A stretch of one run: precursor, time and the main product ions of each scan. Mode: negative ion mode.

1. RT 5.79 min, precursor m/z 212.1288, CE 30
92.049 <314>; 134.026 <45>; 136.042 <232>; 141.000 <347>; 146.096 <533>; 148.112 <999>; 156.011 <194>

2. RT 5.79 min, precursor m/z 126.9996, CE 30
72.584 <878>; 74.777 <932>; 96.382 <999>

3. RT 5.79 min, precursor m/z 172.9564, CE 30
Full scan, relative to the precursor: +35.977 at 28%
154.946 <999>; 172.956 <182>

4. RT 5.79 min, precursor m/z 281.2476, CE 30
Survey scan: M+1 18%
245.218 <8>; 281.247 <999>

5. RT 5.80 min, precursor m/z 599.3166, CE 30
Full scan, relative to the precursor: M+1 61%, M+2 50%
71.538 <151>; 87.697 <127>; 110.387 <120>; 201.355 <219>; 493.262 <999>; 563.338 <235>

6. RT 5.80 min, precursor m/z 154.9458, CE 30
72.992 <13>; 154.946 <999>

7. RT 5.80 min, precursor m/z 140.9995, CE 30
73.080 <800>; 132.176 <999>

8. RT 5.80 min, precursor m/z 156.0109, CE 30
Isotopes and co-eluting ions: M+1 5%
78.972 <38>; 79.979 <19>; 92.049 <425>; 156.011 <999>

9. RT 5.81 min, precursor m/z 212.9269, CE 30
92.049 <152>; 93.052 <179>; 136.042 <139>; 137.045 <67>; 141.000 <165>; 142.003 <208>; 147.100 <420>; 148.112 <64>; 149.115 <999>; 156.011 <82>; 157.015 <165>

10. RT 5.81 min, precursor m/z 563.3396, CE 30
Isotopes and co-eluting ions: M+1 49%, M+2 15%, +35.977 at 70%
493.261 <999>

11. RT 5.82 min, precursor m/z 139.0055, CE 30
96.958 <999>; 139.005 <209>

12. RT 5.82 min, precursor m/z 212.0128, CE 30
92.049 <283>; 134.027 <51>; 136.042 <218>; 141.000 <321>; 146.096 <454>; 148.112 <999>; 156.011 <214>; 212.014 <68>

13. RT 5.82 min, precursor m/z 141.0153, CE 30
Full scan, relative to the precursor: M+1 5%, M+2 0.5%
92.700 <824>; 109.587 <740>; 126.318 <790>; 130.364 <882>; 139.126 <999>

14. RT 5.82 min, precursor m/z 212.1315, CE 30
92.049 <321>; 134.026 <67>; 136.042 <273>; 141.000 <328>; 146.096 <518>; 148.112 <999>; 156.011 <279>

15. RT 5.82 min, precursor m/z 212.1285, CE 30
92.049 <295>; 134.027 <47>; 136.042 <229>; 141.000 <321>; 146.096 <460>; 148.112 <999>; 156.011 <234>

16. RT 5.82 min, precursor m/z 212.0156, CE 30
92.049 <290>; 136.042 <217>; 141.000 <349>; 146.096 <483>; 148.112 <999>; 156.011 <202>

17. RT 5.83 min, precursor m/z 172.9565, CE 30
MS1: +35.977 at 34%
154.946 <999>; 172.956 <196>

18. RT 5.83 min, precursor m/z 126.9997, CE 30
74.111 <947>; 86.075 <999>

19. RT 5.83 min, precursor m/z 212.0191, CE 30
92.049 <294>; 134.027 <57>; 136.042 <278>; 141.000 <340>; 146.096 <507>; 148.112 <999>; 156.011 <213>; 197.121 <76>

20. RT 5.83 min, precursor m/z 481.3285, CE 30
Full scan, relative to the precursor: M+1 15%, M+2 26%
84.087 <488>; 162.937 <490>; 203.087 <488>; 238.850 <565>; 240.885 <480>; 278.761 <473>; 278.804 <601>; 365.419 <482>; 391.233 <999>

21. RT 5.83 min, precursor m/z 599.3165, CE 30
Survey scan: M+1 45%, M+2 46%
77.898 <60>; 202.798 <61>; 344.196 <56>; 493.262 <999>; 563.343 <218>

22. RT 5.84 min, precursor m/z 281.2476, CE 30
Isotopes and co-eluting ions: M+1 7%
201.240 <17>; 281.247 <999>

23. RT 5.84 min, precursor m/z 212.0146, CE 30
92.049 <340>; 134.026 <52>; 136.042 <246>; 141.000 <351>; 146.096 <457>; 148.112 <999>; 156.011 <221>

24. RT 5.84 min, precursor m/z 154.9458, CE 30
72.991 <22>; 154.946 <999>

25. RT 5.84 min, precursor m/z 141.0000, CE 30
75.438 <999>; 85.682 <835>; 92.316 <959>; 100.780 <960>

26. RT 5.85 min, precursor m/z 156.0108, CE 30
78.972 <28>; 79.979 <36>; 92.049 <450>; 156.011 <999>

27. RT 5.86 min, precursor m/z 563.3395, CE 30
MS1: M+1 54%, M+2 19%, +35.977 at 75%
493.262 <999>

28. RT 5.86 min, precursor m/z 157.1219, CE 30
75.007 <35>; 93.052 <55>; 96.974 <33>; 97.929 <27>; 98.938 <182>; 113.925 <661>; 157.122 <999>

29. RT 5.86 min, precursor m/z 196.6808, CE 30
100.005 <229>; 103.891 <231>; 131.949 <249>; 145.031 <223>; 154.945 <999>; 158.146 <263>; 176.928 <341>; 189.108 <231>

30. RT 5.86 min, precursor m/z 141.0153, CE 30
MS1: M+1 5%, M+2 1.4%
78.252 <855>; 107.878 <999>; 128.769 <961>

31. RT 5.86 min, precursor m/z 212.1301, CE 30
92.049 <282>; 136.042 <236>; 141.000 <359>; 146.096 <459>; 148.112 <999>; 156.011 <204>

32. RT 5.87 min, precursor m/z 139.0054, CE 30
86.250 <51>; 87.619 <43>; 93.622 <51>; 96.958 <999>; 110.786 <49>; 119.053 <42>; 139.005 <213>

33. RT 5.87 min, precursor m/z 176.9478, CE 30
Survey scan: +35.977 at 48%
94.979 <80>; 156.941 <999>; 158.937 <104>; 176.948 <151>

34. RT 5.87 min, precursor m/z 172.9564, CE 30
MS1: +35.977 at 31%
154.946 <999>; 172.956 <203>

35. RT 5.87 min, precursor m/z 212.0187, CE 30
92.049 <324>; 134.027 <62>; 136.042 <227>; 141.000 <342>; 146.096 <471>; 148.112 <999>; 156.011 <230>

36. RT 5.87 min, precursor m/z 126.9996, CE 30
75.152 <901>; 77.205 <959>; 80.474 <943>; 81.077 <850>; 110.402 <999>

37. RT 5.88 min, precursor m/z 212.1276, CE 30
92.049 <359>; 136.042 <257>; 141.000 <339>; 146.096 <519>; 148.112 <999>; 156.011 <215>

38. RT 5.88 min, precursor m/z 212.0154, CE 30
92.049 <314>; 134.027 <58>; 136.042 <261>; 141.000 <330>; 146.096 <483>; 148.112 <999>; 156.011 <220>

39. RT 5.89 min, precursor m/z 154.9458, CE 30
72.991 <18>; 116.134 <9>; 154.946 <999>

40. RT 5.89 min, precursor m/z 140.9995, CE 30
126.240 <999>; 131.074 <940>

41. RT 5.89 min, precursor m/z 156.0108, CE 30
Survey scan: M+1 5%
92.049 <482>; 156.011 <999>

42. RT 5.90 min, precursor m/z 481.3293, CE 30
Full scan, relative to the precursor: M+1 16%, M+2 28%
304.216 <999>; 374.354 <483>; 391.234 <615>; 429.464 <441>

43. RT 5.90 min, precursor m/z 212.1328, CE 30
92.049 <326>; 136.042 <215>; 141.000 <387>; 146.096 <498>; 148.112 <999>; 156.011 <208>

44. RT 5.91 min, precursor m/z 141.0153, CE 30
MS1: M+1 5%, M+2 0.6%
80.416 <910>; 97.474 <886>; 124.578 <999>

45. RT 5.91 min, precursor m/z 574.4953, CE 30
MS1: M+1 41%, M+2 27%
201.252 <999>; 205.773 <295>; 417.872 <267>; 483.529 <275>

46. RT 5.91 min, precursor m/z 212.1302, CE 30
92.049 <311>; 134.027 <48>; 136.042 <232>; 141.000 <327>; 146.096 <474>; 148.112 <999>; 156.011 <205>

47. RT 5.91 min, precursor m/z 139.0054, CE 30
96.958 <999>; 139.005 <298>

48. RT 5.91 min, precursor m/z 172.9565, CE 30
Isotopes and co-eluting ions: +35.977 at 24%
154.946 <999>; 172.956 <191>

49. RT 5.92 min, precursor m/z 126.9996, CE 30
98.484 <999>

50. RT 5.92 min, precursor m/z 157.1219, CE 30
75.007 <34>; 93.052 <42>; 98.937 <155>; 113.096 <32>; 113.925 <588>; 157.122 <999>

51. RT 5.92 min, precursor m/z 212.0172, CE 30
92.049 <299>; 134.027 <50>; 136.042 <228>; 141.000 <306>; 146.096 <498>; 148.112 <999>; 156.011 <204>

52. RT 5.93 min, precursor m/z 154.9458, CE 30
72.991 <19>; 154.946 <999>

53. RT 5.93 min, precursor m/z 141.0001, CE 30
70.485 <999>; 91.842 <850>; 108.968 <861>; 136.739 <959>

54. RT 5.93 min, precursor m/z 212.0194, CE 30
92.049 <340>; 134.026 <60>; 136.042 <227>; 141.000 <320>; 146.096 <547>; 148.112 <999>; 156.011 <248>

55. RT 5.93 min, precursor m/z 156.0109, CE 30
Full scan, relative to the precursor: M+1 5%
92.049 <455>; 156.011 <999>

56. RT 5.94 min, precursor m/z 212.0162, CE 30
92.049 <286>; 134.026 <57>; 136.042 <265>; 141.000 <319>; 146.096 <506>; 148.112 <999>; 156.011 <200>; 212.017 <56>

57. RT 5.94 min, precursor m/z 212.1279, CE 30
92.049 <285>; 134.027 <51>; 136.042 <238>; 141.000 <311>; 146.096 <504>; 148.112 <999>; 156.011 <242>

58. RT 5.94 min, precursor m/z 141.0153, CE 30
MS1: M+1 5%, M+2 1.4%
72.843 <818>; 87.182 <999>; 112.368 <828>

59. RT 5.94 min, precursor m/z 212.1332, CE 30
92.049 <340>; 134.026 <53>; 136.042 <269>; 141.000 <368>; 146.096 <540>; 148.112 <999>; 156.011 <223>; 197.132 <89>

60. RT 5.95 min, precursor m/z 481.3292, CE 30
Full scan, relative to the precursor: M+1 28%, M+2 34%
74.096 <807>; 83.962 <899>; 105.025 <812>; 149.107 <999>; 281.822 <979>; 391.233 <998>

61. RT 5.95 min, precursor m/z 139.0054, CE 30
88.242 <40>; 96.958 <999>; 139.006 <249>

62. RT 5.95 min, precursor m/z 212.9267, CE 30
92.049 <157>; 93.052 <181>; 136.042 <152>; 137.046 <97>; 141.000 <151>; 142.003 <218>; 147.099 <513>; 148.111 <105>; 149.115 <999>; 156.011 <76>; 157.015 <135>

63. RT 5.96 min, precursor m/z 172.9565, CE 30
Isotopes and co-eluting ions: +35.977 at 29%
154.946 <999>; 172.956 <199>

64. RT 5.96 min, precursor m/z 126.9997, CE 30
70.271 <999>; 98.299 <837>; 104.107 <935>; 108.437 <810>; 118.243 <749>; 120.483 <856>

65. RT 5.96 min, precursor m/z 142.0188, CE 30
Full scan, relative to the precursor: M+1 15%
77.815 <919>; 83.119 <667>; 89.157 <876>; 96.723 <872>; 115.029 <999>; 140.255 <788>

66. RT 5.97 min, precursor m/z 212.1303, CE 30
92.049 <330>; 134.026 <50>; 136.042 <208>; 141.000 <354>; 146.096 <486>; 148.112 <999>; 156.011 <232>

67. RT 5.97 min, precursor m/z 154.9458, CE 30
72.991 <22>; 81.427 <11>; 127.261 <10>; 128.445 <10>; 154.946 <999>

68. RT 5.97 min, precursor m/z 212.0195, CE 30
92.049 <306>; 134.027 <47>; 136.042 <213>; 141.000 <325>; 146.096 <457>; 148.112 <999>; 156.011 <243>

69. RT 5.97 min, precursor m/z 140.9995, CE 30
120.261 <999>

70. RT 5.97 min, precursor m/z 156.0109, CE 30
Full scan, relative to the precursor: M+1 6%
78.972 <31>; 79.980 <30>; 92.049 <454>; 156.011 <999>

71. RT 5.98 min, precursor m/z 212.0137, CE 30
92.049 <338>; 134.027 <69>; 136.042 <231>; 141.000 <325>; 146.096 <504>; 148.112 <999>; 156.011 <245>; 212.012 <73>

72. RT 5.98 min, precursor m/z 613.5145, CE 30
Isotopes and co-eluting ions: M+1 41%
133.967 <626>; 135.825 <784>; 165.022 <606>; 203.085 <738>; 374.278 <705>; 388.741 <628>; 481.303 <999>; 575.486 <706>

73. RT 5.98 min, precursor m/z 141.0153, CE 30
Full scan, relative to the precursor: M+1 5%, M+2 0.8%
76.276 <886>; 107.487 <777>; 107.690 <999>; 129.778 <711>

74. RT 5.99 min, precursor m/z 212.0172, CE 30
92.049 <301>; 134.026 <66>; 136.042 <220>; 141.000 <312>; 146.096 <461>; 148.112 <999>; 156.011 <196>

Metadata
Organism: Homo sapiens
Instrument: Thermo Q Exactive Plus Orbitrap
This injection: method: CSH, negative mode; material: jejunum lumen supernatant; time: time point 12; factor: Time point 12
Title: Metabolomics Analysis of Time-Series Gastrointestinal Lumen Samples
